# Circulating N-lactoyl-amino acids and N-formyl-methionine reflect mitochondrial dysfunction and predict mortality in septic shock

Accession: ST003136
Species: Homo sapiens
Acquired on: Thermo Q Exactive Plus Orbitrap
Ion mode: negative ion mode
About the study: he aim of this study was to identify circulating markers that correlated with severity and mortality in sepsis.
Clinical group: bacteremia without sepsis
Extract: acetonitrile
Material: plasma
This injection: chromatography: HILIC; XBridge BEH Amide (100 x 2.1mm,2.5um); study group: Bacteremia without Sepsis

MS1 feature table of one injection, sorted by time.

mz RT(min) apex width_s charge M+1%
645.017 6.21 3.3e5 6 - -
81.991 6.21 3.3e5 39 - -
802.954 6.21 3.1e5 17 - -
768.523 6.21 2.6e5 6 - -
238.994 6.21 2.2e5 8 - -
82.114 6.21 2.1e5 6 - -
91.226 6.21 1.8e5 6 - -
71.161 6.21 1.0e5 9 - -
70.340 6.23 8.6e5 10 - -
209.004 6.23 8.4e5 36 - -
698.500 6.23 7.5e5 8 - -
809.023 6.23 7.0e5 6 - -
616.497 6.23 6.7e5 10 2 48
873.984 6.23 6.6e5 10 - -
537.017 6.23 6.5e5 9 - -
533.991 6.23 6.3e5 17 - -
850.024 6.23 5.6e5 7 - -
891.025 6.23 5.5e5 5 - -
727.019 6.23 5.1e5 7 - -
686.018 6.23 5.0e5 6 - -
79.451 6.23 4.7e5 6 - -
792.483 6.23 4.7e5 7 - -
553.988 6.23 4.2e5 10 - -
780.503 6.23 4.1e5 10 2 79
616.020 6.23 3.5e5 8 - -
619.020 6.23 3.1e5 20 - -
897.508 6.23 3.0e5 34 - -
850.526 6.23 2.5e5 5 - -
891.526 6.23 2.1e5 8 - -
108.007 6.23 1.9e5 25 - -
117.259 6.23 1.8e5 33 - -
101.011 6.23 1.8e5 6 - -
354.016 6.23 1.8e5 8 - -
942.998 6.23 1.6e5 8 - -
691.194 6.23 1.5e5 7 - -
115.076 6.23 1.3e5 220 - -
88.563 6.23 1.2e5 7 - -
82.113 6.23 1.1e5 14 - -
739.501 6.25 7.4e5 9 2 122
594.990 6.25 5.8e5 11 - -
914.986 6.25 5.6e5 8 - -
860.995 6.25 5.5e5 10 - -
751.482 6.25 4.9e5 8 - -
721.959 6.25 4.4e5 21 - -
647.972 6.25 3.9e5 20 - -
97.027 6.25 3.4e5 10 - -
639.956 6.25 3.4e5 13 - -
73.002 6.25 3.0e5 17 - -
804.463 6.25 2.7e5 6 - -
495.174 6.25 2.2e5 9 - -
413.171 6.27 4.0e5 7 - -
565.969 6.27 2.0e5 22 - -
368.977 6.29 7.3e5 22 - -
279.092 6.29 3.7e5 7 - -
118.051 6.31 7.9e5 8 - -
193.035 6.31 3.8e5 8 - -
215.033 6.31 3.1e5 3 - -
76.970 6.31 2.3e5 5 - -
113.024 6.31 1.5e5 17 - -
605.005 6.31 1.5e5 7 - -
105.019 6.31 1.4e5 6 - -
102.056 6.31 1.2e5 6 - -
283.264 6.31 1.1e5 23 - -
253.032 6.31 8.8e4 5 - -
132.030 6.33 8.0e5 6 - -
135.030 6.33 6.0e5 16 - -
166.984 6.33 4.8e5 5 - -
395.056 6.33 4.8e5 5 - -
457.031 6.33 3.5e5 5 - -
431.022 6.33 3.3e5 5 - -
539.033 6.33 3.1e5 5 1 29
147.030 6.33 2.3e5 14 - -
221.067 6.33 2.3e5 23 - -
117.016 6.33 2.3e5 7 - -
351.009 6.33 2.2e5 5 - -
128.035 6.33 2.1e5 5 - -
176.044 6.33 2.0e5 8 - -
166.015 6.33 1.6e5 3 - -
78.265 6.33 1.6e5 3 - -
160.061 6.33 1.6e5 3 - -
212.065 6.33 1.5e5 3 - -
293.176 6.33 1.5e5 3 - -
261.073 6.33 1.5e5 6 - -
357.029 6.33 1.5e5 6 - -
227.104 6.33 1.4e5 5 - -
201.025 6.33 1.3e5 7 - -
71.014 6.33 1.3e5 23 - -
247.094 6.33 1.1e5 7 - -
227.005 6.33 1.1e5 6 - -
110.009 6.33 8.6e4 5 - -
103.004 6.33 8.0e4 22 - -
112.040 6.33 5.3e4 21 - -
90.028 6.33 4.9e4 23 - -
112.052 6.35 1.5e5 30 - -
126.017 6.35 1.3e5 232 - -
168.028 6.35 1.2e5 7 - -
197.093 6.35 9.0e4 6 - -
376.118 6.35 8.0e4 5 - -
152.046 6.35 5.4e4 21 - -
112.986 6.37 1.2e5 23 - -
396.115 6.37 1.1e5 5 - -
211.028 6.37 1.1e5 17 - -
117.056 6.37 6.5e4 19 - -
87.020 6.37 5.3e4 21 - -
122.036 6.37 5.0e4 19 - -
140.974 6.37 4.1e4 8 - -
141.138 6.37 3.7e4 10 - -
204.971 6.39 7.7e5 15 - -
164.978 6.39 3.3e5 14 - -
270.943 6.39 2.2e5 12 - -
144.976 6.39 1.7e5 14 - -
80.012 6.39 1.6e5 13 - -
188.939 6.39 1.4e5 14 - -
114.020 6.39 1.2e5 24 - -
72.993 6.39 1.1e5 12 - -
162.960 6.39 9.5e4 11 - -
286.974 6.41 6.1e5 15 - -
141.075 6.41 9.0e4 8 - -
540.913 6.41 8.0e4 8 - -
216.922 6.41 7.1e4 5 - -
228.932 6.41 5.8e4 8 - -
157.994 6.41 5.6e4 21 - -
369.980 6.41 4.6e4 6 - -
156.998 6.41 4.1e4 18 - -
384.951 6.41 3.4e4 8 - -
680.958 6.41 2.9e4 7 - -
182.989 6.43 1.3e5 14 - -
74.025 6.43 1.2e5 27 - -
310.935 6.43 1.2e5 8 - -
474.941 6.43 1.0e5 11 - -
124.040 6.43 5.8e4 21 - -
174.955 6.43 5.7e4 8 - -
704.919 6.43 3.3e4 8 - -
294.903 6.43 3.1e4 5 - -
141.012 6.45 7.9e5 5 - -
233.078 6.45 5.6e5 8 1 8
185.076 6.45 4.6e5 12 - -
215.067 6.45 3.7e5 10 - -
105.038 6.45 2.4e5 25 - -
255.060 6.45 2.2e5 6 - -
229.094 6.45 2.2e5 13 - -
434.949 6.45 2.0e5 11 1 11
508.219 6.45 1.7e5 11 - -
178.072 6.45 1.2e5 6 - -
435.152 6.45 1.1e5 10 - -
255.048 6.45 1.1e5 7 - -
92.026 6.45 8.5e4 21 - -
277.042 6.45 8.3e4 6 - -
123.048 6.45 7.3e4 13 - -
556.944 6.45 7.3e4 8 - -
458.910 6.45 7.2e4 8 - -
122.968 6.45 5.7e4 11 - -
638.948 6.45 5.3e4 8 - -
646.877 6.45 5.0e4 6 - -
728.880 6.45 4.1e4 6 - -
138.999 6.45 3.8e4 6 - -
528.933 6.45 3.5e4 7 - -
580.905 6.45 3.4e4 7 - -
128.045 6.45 3.1e4 5 - -
359.045 6.45 3.1e4 5 - -
110.036 6.45 3.0e4 18 - -
353.149 6.47 6.8e5 14 - -
91.030 6.47 2.2e5 19 - -
352.946 6.47 2.1e5 11 - -
416.145 6.47 1.6e5 6 - -
118.041 6.47 1.4e5 22 - -
285.989 6.47 1.1e5 10 - -
389.126 6.47 1.1e5 11 - -
392.938 6.47 1.0e5 12 - -
352.146 6.47 9.6e4 14 - -
598.955 6.47 8.4e4 8 - -
232.979 6.47 8.2e4 7 - -
335.139 6.47 7.8e4 13 - -
149.055 6.47 7.2e4 14 - -
622.916 6.47 6.5e4 8 - -
404.105 6.47 5.7e4 11 - -
171.041 6.47 5.6e4 9 - -
376.907 6.47 5.1e4 8 - -
101.981 6.47 4.5e4 10 - -
114.936 6.47 4.1e4 16 - -
412.167 6.47 3.8e4 7 - -
144.066 6.47 3.4e4 15 - -
184.073 6.47 3.3e4 6 - -
127.001 6.49 4.9e5 7 - -
154.947 6.49 1.3e5 10 - -
482.143 6.49 4.6e4 9 - -
120.038 6.49 3.5e4 17 - -
236.953 6.49 3.4e4 12 - -
171.103 6.49 3.0e4 15 - -
194.906 6.51 4.8e5 10 - -
344.006 6.51 4.4e5 6 - -
365.988 6.51 7.1e4 10 - -
318.020 6.51 5.3e4 5 - -
256.236 6.51 3.5e4 18 - -
242.985 6.51 3.4e4 16 - -
190.036 6.53 5.6e5 9 - -
296.038 6.53 5.4e5 12 1 8
274.105 6.53 5.4e5 5 1 11
88.988 6.53 4.0e5 4 - -
135.027 6.53 3.9e5 11 - -
240.938 6.53 2.9e5 10 - -
166.015 6.53 2.3e5 9 - -
460.162 6.53 1.9e5 10 1 32
122.025 6.53 1.6e5 11 - -
111.009 6.53 1.1e5 11 - -
454.984 6.53 7.9e4 7 - -
296.086 6.53 7.3e4 6 - -
224.906 6.53 7.0e4 7 - -
476.966 6.53 6.3e4 9 - -
92.043 6.53 5.2e4 13 - -
240.871 6.53 5.2e4 9 - -
120.057 6.53 3.5e4 18 - -
138.020 6.53 3.4e4 16 - -
238.891 6.55 8.0e5 6 - -
336.859 6.55 7.6e5 5 - -
456.808 6.55 5.1e5 4 - -
218.905 6.55 3.6e5 4 - -
478.790 6.55 3.4e5 5 - -
342.876 6.55 3.0e5 7 - -
411.020 6.55 2.8e5 6 - -
380.823 6.55 2.4e5 5 - -
114.933 6.55 2.4e5 6 - -
120.938 6.55 1.7e5 6 - -
136.953 6.55 1.5e5 6 - -
632.205 6.55 1.4e5 6 - -
522.754 6.55 1.1e5 5 - -
433.002 6.55 1.1e5 7 - -
180.942 6.55 1.1e5 5 - -
236.078 6.55 1.1e5 10 - -
157.123 6.55 8.2e4 22 - -
202.941 6.55 7.3e4 7 - -
254.865 6.55 5.7e4 5 - -
99.009 6.55 5.3e4 12 - -
240.887 6.55 5.2e4 5 - -
129.092 6.55 5.0e4 21 - -
92.975 6.55 4.6e4 16 - -
166.062 6.55 3.7e4 13 - -
88.988 6.57 5.4e5 5 - -
260.873 6.57 5.3e5 7 - -
358.841 6.57 3.2e5 5 - -
230.031 6.57 1.4e5 9 - -
232.883 6.57 1.2e5 5 - -
134.916 6.57 1.1e5 5 - -
142.051 6.57 5.9e4 11 - -
105.047 6.57 5.8e4 22 - -
418.779 6.57 4.8e4 5 - -
298.922 6.57 4.6e4 7 - -
100.004 6.57 4.6e4 21 - -
123.056 6.57 3.7e4 15 - -
279.233 6.57 3.5e4 18 - -
171.139 6.57 3.1e4 16 - -
209.030 6.59 8.5e5 5 - -
129.019 6.59 6.5e5 6 - -
173.009 6.59 4.7e5 11 - -
282.948 6.59 3.7e5 9 - -
85.030 6.59 2.4e5 8 - -
261.073 6.59 1.1e5 9 - -
382.869 6.59 1.1e5 6 - -
143.915 6.59 9.8e4 9 - -
276.847 6.59 6.5e4 6 - -
464.872 6.59 5.9e4 6 - -
192.023 6.59 4.3e4 13 - -
300.866 6.59 3.5e4 6 - -
99.926 6.59 3.4e4 13 - -
116.929 6.61 9.2e5 5 - -
194.906 6.61 6.9e5 5 - -
135.030 6.61 4.3e5 7 - -
107.046 6.61 3.1e5 4 - -
104.036 6.61 2.4e5 5 - -
322.941 6.61 1.8e5 9 - -
306.910 6.61 1.1e5 7 - -
117.929 6.61 1.0e5 5 - -
165.019 6.61 4.5e4 19 - -
238.870 6.61 3.4e4 6 - -
134.047 6.61 3.3e4 15 - -
358.851 6.61 3.3e4 6 - -
118.051 6.63 2.2e5 4 - -
155.066 6.63 1.9e5 4 - -
286.974 6.63 1.7e5 5 - -
328.984 6.63 1.7e5 5 - -
167.021 6.63 1.1e5 7 - -
220.945 6.63 5.7e4 18 - -
114.980 6.63 4.4e4 19 - -
175.025 6.65 2.5e5 4 - -
373.010 6.65 2.3e5 7 - -
347.003 6.67 5.0e5 28 - -
164.003 6.69 5.8e5 5 - -
348.999 6.69 2.4e5 7 - -
159.114 6.71 9.1e5 6 - -
643.104 6.71 7.7e5 10 - -
143.082 6.71 7.2e5 6 - -
114.056 6.71 5.3e5 6 - -
292.101 6.71 5.0e5 6 - -
215.067 6.71 4.6e5 6 - -
625.114 6.71 4.6e5 5 - -
86.025 6.71 4.5e5 7 - -
426.997 6.71 4.0e5 7 - -
244.001 6.71 3.4e5 3 - -
369.060 6.71 3.4e5 12 - -
73.023 6.71 2.3e5 6 - -
203.068 6.71 1.8e5 8 - -
201.088 6.71 1.7e5 6 - -
189.088 6.71 1.2e5 7 - -
100.040 6.71 1.1e5 8 - -
203.104 6.73 9.0e5 6 - -
340.022 6.73 8.6e5 5 - -
496.045 6.73 8.0e5 5 - -
505.040 6.73 7.4e5 3 - -
157.098 6.73 6.2e5 6 - -
169.977 6.73 5.6e5 5 - -
77.298 6.73 5.4e5 6 - -
82.259 6.73 5.3e5 6 - -
681.050 6.73 5.1e5 7 - -
329.232 6.73 4.7e5 5 - -
337.021 6.73 4.3e5 5 - -
168.007 6.73 4.0e5 5 - -
215.010 6.73 1.8e5 301 - -
183.992 6.73 1.5e5 5 - -
87.032 6.73 1.4e5 7 - -
143.035 6.73 1.2e5 8 - -
229.083 6.73 1.1e5 12 - -
366.987 6.75 2.9e5 9 - -
255.233 6.75 2.1e5 125 - -
973.141 6.75 1.5e5 9 - -
146.025 6.75 1.2e5 21 - -
91.030 6.79 2.7e5 18 - -
143.021 6.79 8.7e4 30 - -
98.956 6.79 8.5e4 9 - -
397.079 6.79 8.3e4 5 - -
405.028 6.79 8.0e4 5 - -
114.936 6.79 5.0e4 7 - -
391.009 6.81 3.6e5 8 - -
248.973 6.81 1.9e5 49 - -
227.087 6.81 7.6e4 7 - -
143.108 6.81 7.5e4 215 - -
607.133 6.81 5.7e4 6 - -
291.038 6.81 4.7e4 7 - -
181.045 6.81 4.2e4 12 - -
307.078 6.82 2.5e5 6 - -
703.033 6.82 1.4e5 13 - -
117.019 6.82 1.3e5 123 - -
636.086 6.82 1.3e5 8 1 27
644.107 6.82 1.0e5 8 - -
283.265 6.82 1.0e5 172 - -
331.079 6.82 1.0e5 4 - -
157.098 6.82 9.5e4 7 - -
957.175 6.82 7.6e4 6 - -
606.160 6.82 6.8e4 8 - -
175.025 6.82 5.4e4 19 - -
118.999 6.82 4.2e4 22 - -
171.139 6.82 4.2e4 64 - -
315.069 6.82 4.1e4 9 - -
219.015 6.82 3.5e4 7 - -
233.155 6.82 3.0e4 62 - -
207.015 6.82 3.0e4 12 - -
111.009 6.84 5.7e5 6 - -
305.063 6.84 1.9e5 5 - -
665.085 6.84 1.9e5 14 - -
389.061 6.84 1.8e5 20 - -
627.139 6.84 1.1e5 12 - -
158.989 6.84 5.4e4 56 - -
283.047 6.84 5.2e4 15 - -
123.048 6.84 3.3e4 29 - -
116.983 6.84 3.2e4 16 - -
205.035 6.86 2.5e5 20 - -
411.032 6.86 7.2e4 12 - -
235.046 6.86 6.5e4 7 - -
141.011 6.86 6.2e4 5 - -
126.905 6.86 4.3e4 124 - -
401.069 6.86 4.3e4 6 - -
674.034 6.86 3.7e4 14 - -
158.912 6.86 3.3e4 62 - -
99.007 6.88 8.1e5 78 - -
449.153 6.88 7.3e5 5 1 19
272.071 6.88 1.8e5 11 - -
112.052 6.88 1.1e5 188 - -
191.010 6.88 1.1e5 7 - -
118.942 6.88 7.0e4 71 - -
127.001 6.88 6.0e4 46 - -
199.170 6.88 5.9e4 101 - -
336.051 6.88 5.6e4 22 - -
530.031 6.88 4.5e4 11 - -
191.108 6.88 3.7e4 12 - -
162.049 6.88 3.3e4 50 - -
173.009 6.90 4.1e5 20 - -
129.019 6.90 2.4e5 95 - -
392.132 6.90 1.3e5 5 - -
117.016 6.90 1.1e5 47 - -
725.015 6.90 7.4e4 17 - -
289.068 6.90 4.3e4 12 - -
80.012 6.90 4.1e4 28 - -
190.036 6.92 3.5e5 23 - -
147.030 6.92 2.5e5 75 - -
146.046 6.92 1.9e5 12 - -
335.158 6.92 1.6e5 6 - -
105.038 6.92 1.2e5 394 - -
74.025 6.92 9.6e4 453 - -
341.177 6.92 8.2e4 6 - -
515.018 6.92 7.4e4 21 - -
649.120 6.92 6.3e4 11 - -
